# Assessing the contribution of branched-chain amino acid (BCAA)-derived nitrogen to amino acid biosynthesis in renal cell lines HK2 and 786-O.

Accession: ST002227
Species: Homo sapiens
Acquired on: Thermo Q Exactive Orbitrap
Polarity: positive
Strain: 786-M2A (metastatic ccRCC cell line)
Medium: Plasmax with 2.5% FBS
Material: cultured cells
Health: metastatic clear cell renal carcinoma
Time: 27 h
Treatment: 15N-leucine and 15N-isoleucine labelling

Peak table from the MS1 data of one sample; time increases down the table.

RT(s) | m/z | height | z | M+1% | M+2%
1256 | 445.163 | 9.5e4 | - | - | -
1256 | 329.024 | 8.7e4 | - | - | -
1259 | 136.075 | 1.1e6 | - | - | -
1259 | 304.229 | 1.2e5 | - | - | -
1260 | 141.091 | 1.9e5 | - | - | -
1260 | 212.080 | 1.1e5 | - | - | -
1261 | 195.087 | 4.6e5 | - | - | -
1261 | 212.086 | 2.1e5 | - | - | -
1261 | 171.137 | 1.0e5 | - | - | -
1261 | 139.075 | 9.3e4 | - | - | -
1262 | 462.145 | 2.3e5 | - | - | -
1264 | 212.062 | 1.1e5 | - | - | -
1265 | 212.084 | 2.4e5 | - | - | -
1265 | 143.106 | 1.3e5 | - | - | -
1265 | 260.185 | 1.2e5 | - | - | -
1265 | 307.189 | 9.1e4 | - | - | -
1266 | 196.080 | 3.0e5 | - | - | -
1266 | 124.096 | 1.6e5 | - | - | -
1266 | 202.068 | 1.3e5 | - | - | -
1268 | 227.102 | 1.8e5 | - | - | -
1268 | 126.052 | 9.1e4 | - | - | -
1269 | 288.224 | 9.9e5 | - | - | -
1269 | 130.966 | 1.4e5 | - | - | -
1269 | 304.265 | 1.1e5 | - | - | -
1270 | 213.094 | 1.8e5 | - | - | -
1270 | 614.481 | 1.2e5 | - | - | -
1270 | 197.153 | 1.0e5 | - | - | -
1270 | 201.159 | 9.3e4 | - | - | -
1270 | 252.159 | 8.9e4 | - | - | -
1271 | 570.455 | 2.4e5 | 1 | 28 | -
1273 | 159.065 | 2.5e5 | - | - | -
1273 | 173.092 | 1.0e5 | - | - | -
1274 | 232.190 | 5.3e5 | 1 | 14 | 24
1274 | 106.086 | 2.6e5 | - | - | -
1274 | 406.221 | 1.2e5 | - | - | -
1274 | 339.263 | 9.5e4 | - | - | -
1274 | 179.106 | 9.5e4 | - | - | -
1275 | 526.430 | 2.5e5 | 1 | 33 | -
1275 | 332.161 | 2.4e5 | - | - | -
1275 | 540.445 | 1.3e5 | - | - | -
1275 | 343.294 | 9.4e4 | - | - | -
1276 | 482.404 | 4.8e5 | 1 | 19 | -
1276 | 424.362 | 3.0e5 | 1 | 24 | -
1276 | 468.388 | 2.2e5 | - | - | -
1276 | 215.094 | 1.5e5 | - | - | -
1276 | 127.111 | 1.5e5 | - | - | -
1276 | 161.096 | 1.5e5 | - | - | -
1276 | 330.216 | 1.2e5 | - | - | -
1276 | 185.153 | 9.3e4 | - | - | -
1276 | 327.205 | 8.7e4 | - | - | -
1278 | 316.187 | 8.6e5 | 1 | 26 | -
1278 | 251.175 | 4.1e5 | - | - | -
1278 | 282.203 | 1.9e5 | - | - | -
1278 | 254.173 | 1.6e5 | - | - | -
1278 | 293.221 | 1.1e5 | - | - | -
1278 | 111.080 | 1.0e5 | - | - | -
1278 | 154.058 | 8.9e4 | - | - | -
1279 | 260.221 | 6.3e5 | 1 | 13 | -
1279 | 438.377 | 4.7e5 | 1 | 27 | -
1279 | 380.336 | 3.0e5 | 1 | 24 | -
1279 | 496.419 | 2.2e5 | - | - | -
1279 | 220.132 | 2.0e5 | - | - | -
1279 | 313.190 | 1.6e5 | - | - | -
1279 | 271.201 | 9.9e4 | - | - | -
1279 | 261.241 | 9.6e4 | - | - | -
1280 | 452.393 | 2.1e5 | 1 | 32 | -
1280 | 294.205 | 9.2e4 | - | - | -
1280 | 326.991 | 8.9e4 | - | - | -
1282 | 394.351 | 5.0e5 | 1 | 21 | -
1282 | 177.112 | 1.5e5 | - | - | -
1282 | 154.122 | 1.3e5 | - | - | -
1282 | 329.024 | 1.2e5 | - | - | -
1282 | 212.065 | 9.8e4 | - | - | -
1283 | 408.367 | 2.5e5 | - | - | -
1283 | 326.208 | 2.1e5 | - | - | -
1283 | 209.164 | 1.6e5 | - | - | -
1283 | 228.195 | 1.0e5 | - | - | -
1284 | 336.310 | 2.3e5 | - | - | -
1286 | 350.325 | 3.4e5 | 1 | 21 | -
1286 | 364.341 | 1.9e5 | - | - | -
1286 | 327.027 | 1.2e5 | - | - | -
1286 | 278.210 | 1.1e5 | - | - | -
1286 | 212.164 | 9.7e4 | - | - | -
1286 | 212.125 | 9.3e4 | - | - | -
1287 | 136.075 | 1.0e6 | - | - | -
1287 | 338.265 | 6.9e5 | 1 | 21 | -
1287 | 230.247 | 1.4e5 | - | - | -
1287 | 247.226 | 1.4e5 | - | - | -
1287 | 199.179 | 1.0e5 | - | - | -
1288 | 290.185 | 3.5e5 | 1 | 23 | -
1288 | 238.179 | 1.9e5 | - | - | -
1288 | 208.169 | 1.5e5 | - | - | -
1288 | 196.169 | 1.3e5 | - | - | -
1288 | 289.273 | 9.6e4 | - | - | -
1288 | 224.164 | 9.0e4 | - | - | -
1289 | 279.158 | 1.1e6 | - | - | -
1289 | 244.226 | 2.9e5 | - | - | -
1289 | 258.278 | 2.4e5 | - | - | -
1289 | 85.051 | 1.5e5 | - | - | -
1289 | 306.299 | 1.3e5 | - | - | -
1289 | 292.283 | 1.1e5 | - | - | -
1289 | 235.180 | 1.1e5 | - | - | -
1289 | 187.144 | 9.1e4 | - | - | -
1291 | 344.315 | 2.5e5 | 1 | 25 | -
1291 | 205.085 | 1.9e5 | - | - | -
1291 | 366.296 | 1.0e5 | - | - | -
1292 | 301.140 | 1.8e5 | - | - | -
1293 | 180.101 | 1.9e5 | - | - | -
1293 | 272.257 | 1.7e5 | - | - | -
1293 | 315.252 | 9.7e4 | - | - | -
1295 | 121.966 | 1.7e5 | - | - | -
1296 | 132.964 | 8.9e4 | - | - | -
1297 | 228.231 | 1.2e5 | - | - | -
1297 | 221.153 | 1.0e5 | - | - | -
1297 | 123.964 | 8.7e4 | - | - | -
1298 | 220.169 | 8.5e5 | 1 | 15 | -
1298 | 222.184 | 1.1e5 | - | - | -
1298 | 247.180 | 1.1e5 | - | - | -
1301 | 200.200 | 2.3e5 | - | - | -
1302 | 419.314 | 1.6e5 | - | - | -
1305 | 447.345 | 9.3e4 | - | - | -
1305 | 139.123 | 9.0e4 | - | - | -
1308 | 250.987 | 2.0e5 | - | - | -
1310 | 144.988 | 1.0e5 | - | - | -
1310 | 385.316 | 8.7e4 | - | - | -
1313 | 144.985 | 2.1e5 | - | - | -
1315 | 181.169 | 1.1e5 | - | - | -
1318 | 100.112 | 1.1e6 | - | - | -
1324 | 98.984 | 9.0e5 | - | - | -
1324 | 372.231 | 3.7e5 | - | - | -
1324 | 144.977 | 9.2e4 | - | - | -
1328 | 373.234 | 1.0e5 | - | - | -
1331 | 151.032 | 1.1e6 | 1 | 8 | 5
1337 | 98.984 | 8.3e5 | - | - | -
1339 | 100.112 | 1.1e6 | - | - | -
1349 | 144.976 | 1.1e5 | - | - | -
1362 | 98.984 | 8.5e5 | - | - | -
1362 | 111.066 | 8.0e5 | 1 | 7 | -
1366 | 358.215 | 1.8e5 | - | - | -
1367 | 144.976 | 1.1e5 | - | - | -
1368 | 212.104 | 8.5e4 | - | - | -
1372 | 98.984 | 8.5e5 | - | - | -
1375 | 144.977 | 9.1e4 | - | - | -
1376 | 315.300 | 1.6e5 | - | - | -
1391 | 98.984 | 7.6e5 | - | - | -
1393 | 144.976 | 1.1e5 | - | - | -
1394 | 144.985 | 2.3e5 | - | - | -
1404 | 98.984 | 7.5e5 | - | - | -
1411 | 144.976 | 1.0e5 | - | - | -
1414 | 305.302 | 2.5e5 | - | - | -
1416 | 229.271 | 2.8e5 | - | - | -
1417 | 304.299 | 9.9e5 | - | - | -
1425 | 212.105 | 8.8e4 | - | - | -
1428 | 144.976 | 1.0e5 | - | - | -
1446 | 144.985 | 2.1e5 | - | - | -
1450 | 144.976 | 1.1e5 | - | - | -
1457 | 101.071 | 1.1e6 | - | - | -
1457 | 111.066 | 9.7e5 | - | - | -
1461 | 144.976 | 9.2e4 | - | - | -
1466 | 144.976 | 1.1e5 | - | - | -
1473 | 135.101 | 1.1e6 | - | - | -
1473 | 136.075 | 8.6e5 | - | - | -
1477 | 98.984 | 6.6e5 | - | - | -
1491 | 101.071 | 1.1e6 | - | - | -
